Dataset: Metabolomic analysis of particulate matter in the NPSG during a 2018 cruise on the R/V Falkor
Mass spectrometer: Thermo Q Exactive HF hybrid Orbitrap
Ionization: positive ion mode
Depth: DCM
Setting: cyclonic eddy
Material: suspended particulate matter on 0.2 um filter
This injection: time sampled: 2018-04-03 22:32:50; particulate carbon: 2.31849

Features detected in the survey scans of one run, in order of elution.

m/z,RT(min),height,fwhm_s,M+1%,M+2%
309.041,18.11,1.3e5,92,-,-
367.094,18.12,2.0e5,70,-,-
290.269,18.12,3.1e4,30,-,-
195.975,18.17,9.5e4,144,-,-
165.051,18.22,3.4e4,180,-,-
151.035,18.36,1.6e5,326,-,-
157.029,18.36,5.9e4,230,-,-
253.965,18.36,5.2e4,134,-,-
236.953,18.39,5.8e4,117,-,-
101.026,18.42,1.0e5,331,-,-
219.989,18.44,8.9e4,114,-,-
140.021,18.45,8.3e4,322,-,-
126.103,18.53,4.3e4,29,-,-
112.087,18.53,4.0e4,18,-,-
131.082,18.53,3.8e4,18,-,-
105.066,18.53,3.1e4,11,-,-
98.995,18.55,4.2e4,249,-,-
341.104,18.63,6.2e4,303,-,-
118.035,18.64,1.1e5,275,-,-
222.911,18.64,6.3e4,184,-,-
140.997,18.64,3.3e4,103,-,-
222.953,18.66,4.6e4,82,-,-
302.925,18.71,4.9e4,55,-,-
112.062,18.74,3.2e4,11,-,-
113.108,18.79,3.0e5,573,-,-
72.081,18.80,2.7e5,304,-,-
167.013,18.80,5.2e4,239,-,-
220.920,18.82,1.3e5,95,-,-
95.050,18.82,8.0e4,118,-,-
143.030,18.83,3.6e4,91,-,-
279.159,18.85,3.6e4,26,-,-
102.022,18.94,1.1e5,328,-,-
196.974,18.94,3.1e4,60,-,-
218.955,18.96,5.7e4,54,-,-
244.935,19.01,1.2e5,58,-,-
368.897,19.01,4.5e4,47,-,-
246.932,19.01,3.6e4,54,-,-
143.011,19.02,4.6e4,281,-,-
178.963,19.02,4.3e4,106,-,-
261.946,19.04,6.0e4,75,-,-
104.908,19.05,3.6e4,182,-,-
313.144,19.05,3.1e4,45,-,-
260.912,19.07,1.1e5,56,-,-
326.884,19.07,6.1e4,43,-,-
285.928,19.08,4.5e4,33,-,-
284.927,19.10,1.3e5,42,-,-
300.905,19.10,6.0e4,30,-,-
286.924,19.10,3.8e4,46,-,-
116.002,19.12,1.8e5,254,-,-
245.935,19.12,3.1e4,52,-,-
392.855,19.13,4.9e4,33,-,-
231.123,19.13,3.1e4,67,-,-
350.899,19.18,8.4e4,30,-,-
416.871,19.18,7.5e4,20,-,-
548.815,19.18,3.2e4,10,-,-
482.842,19.19,4.8e4,14,-,-
458.827,19.19,3.9e4,14,-,-
175.119,19.27,9.3e4,36,-,-
636.780,19.27,5.5e4,11,-,-
158.165,19.27,4.0e4,243,-,-
105.954,19.27,3.3e4,21,-,-
98.991,19.30,4.2e4,24,-,-
140.017,19.30,4.0e4,10,-,-
228.232,19.32,3.9e4,11,-,-
166.114,19.32,3.1e4,6,-,-
278.212,19.33,3.4e4,9,-,-
290.269,19.33,3.1e4,60,-,-
152.128,19.35,3.4e4,56,-,-
136.950,19.38,2.9e5,30,-,-
124.004,19.38,1.7e5,23,-,-
123.007,19.38,1.5e5,26,-,-
117.103,19.38,3.6e4,54,-,-
121.966,19.39,1.1e5,181,-,-
80.980,19.39,7.7e4,23,-,-
93.022,19.39,5.3e4,53,-,-
343.173,19.39,4.4e4,15,-,-
163.033,19.41,1.4e5,34,-,-
164.921,19.41,1.1e5,17,-,-
204.913,19.41,8.2e4,23,-,-
148.967,19.41,3.6e4,5,-,-
231.122,19.41,3.5e4,6,-,-
341.157,19.42,7.7e4,13,-,-
341.196,19.42,4.8e4,16,-,-
438.862,19.44,4.4e4,4,-,-
530.815,19.45,1.3e5,17,-,-
84.912,19.45,7.2e4,21,-,-
297.131,19.45,6.9e4,14,-,-
103.087,19.45,3.3e4,7,-,-
160.965,19.47,8.8e4,21,-,-
227.284,19.47,8.3e4,8,-,-
111.040,19.47,8.3e4,9,-,-
212.033,19.47,6.9e4,13,-,-
181.086,19.47,5.4e4,5,-,-
102.034,19.48,1.7e5,199,-,-
89.108,19.48,6.1e4,112,-,-
270.894,19.48,5.3e4,4,-,-
129.031,19.50,1.6e5,9,-,-
128.877,19.50,1.1e5,5,-,-
348.878,19.50,4.3e4,8,-,-
532.814,19.51,8.3e4,8,-,-
